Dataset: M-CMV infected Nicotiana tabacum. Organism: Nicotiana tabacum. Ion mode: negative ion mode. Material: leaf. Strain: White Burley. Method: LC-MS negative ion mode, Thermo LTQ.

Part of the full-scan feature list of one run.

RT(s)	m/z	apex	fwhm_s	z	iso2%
178	402.3	4.6e3	2	-	-
178	724.3	3.6e3	2	1	-
178	709.4	8.0e2	6	-	-
178	464.1	7.2e2	3	-	-
178	316.1	7.2e2	4	-	-
179	551.4	1.6e3	2	-	-
179	647.1	1.2e3	1	-	-
179	665.2	1.2e3	3	-	-
179	740.3	1.2e3	3	1	-
179	414.3	4.4e3	2	-	-
179	98.1	2.8e3	8	-	-
179	387.1	1.3e3	3	-	-
179	670.6	1.0e3	3	1	-
179	303.2	9.4e2	4	-	-
179	426.9	8.5e2	3	-	-
179	533.0	8.3e2	4	-	-
179	533.9	7.4e2	3	-	-
179	197.2	1.3e3	2	-	-
179	519.1	1.3e3	3	-	-
179	278.7	1.0e3	6	-	-
179	427.3	8.1e2	3	-	-
180	366.2	3.7e3	2	-	-
180	855.3	3.7e3	3	1	-
180	554.7	1.5e3	4	-	-
180	479.3	9.2e2	4	-	-
180	659.3	8.9e2	2	-	-
180	460.5	7.6e2	4	-	-
180	404.2	7.4e2	4	-	-
180	593.3	1.3e3	2	-	-
180	539.0	9.7e2	2	-	-
180	793.4	8.5e2	3	-	-
180	388.2	7.8e2	4	-	-
180	330.4	7.6e2	2	-	-
180	733.4	7.1e2	3	-	-
181	250.1	1.7e3	4	-	-
181	352.2	1.1e3	2	-	-
181	353.2	1.1e3	2	-	-
181	893.4	1.0e3	3	-	-
181	389.2	1.0e3	5	-	-
181	541.4	7.6e2	4	1	-
